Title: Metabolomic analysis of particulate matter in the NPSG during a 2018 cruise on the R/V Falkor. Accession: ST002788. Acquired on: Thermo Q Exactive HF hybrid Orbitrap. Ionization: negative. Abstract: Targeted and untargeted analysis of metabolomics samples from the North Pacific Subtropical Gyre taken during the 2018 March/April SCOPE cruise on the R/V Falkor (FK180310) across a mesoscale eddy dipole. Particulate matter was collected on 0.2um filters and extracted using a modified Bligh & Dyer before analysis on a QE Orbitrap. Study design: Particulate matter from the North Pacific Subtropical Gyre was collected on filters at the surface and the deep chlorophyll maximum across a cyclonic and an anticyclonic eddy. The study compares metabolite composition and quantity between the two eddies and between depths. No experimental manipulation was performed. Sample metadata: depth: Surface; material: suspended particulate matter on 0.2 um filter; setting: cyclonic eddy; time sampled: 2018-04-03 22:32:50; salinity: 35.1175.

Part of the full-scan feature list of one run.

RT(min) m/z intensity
5.15 283.119 1.2e5
5.15 357.192 1.2e5
5.15 433.244 9.3e4
5.17 80.916 1.6e5
5.17 148.961 1.3e5
5.20 60.974 1.4e5
5.20 231.124 1.0e5
5.20 95.024 9.4e4
5.21 329.161 1.6e5
5.21 111.055 1.4e5
5.23 100.039 9.8e4
5.24 133.051 2.8e5
5.26 255.088 9.2e4
5.27 60.967 3.2e5
5.27 287.114 2.1e5
5.27 205.108 1.3e5
5.29 61.002 2.3e5
5.29 148.961 1.2e5
5.29 205.159 9.8e4
5.30 261.098 1.7e5
5.30 194.905 1.2e5
5.32 61.010 1.6e5
5.32 214.153 9.3e4
5.33 163.062 2.7e5
5.33 119.034 1.9e5
5.33 285.135 1.6e5
5.33 215.165 1.2e5
5.35 122.967 1.2e5
5.36 60.870 5.3e5
5.36 389.182 1.6e5
5.38 339.904 6.9e5
5.38 61.027 2.9e5
5.38 199.061 1.3e5
5.38 203.056 1.2e5
5.38 274.138 8.4e4
5.39 349.187 1.5e5
5.39 169.086 1.3e5
5.39 336.328 1.3e5
5.41 61.005 1.6e5
5.41 95.024 1.6e5
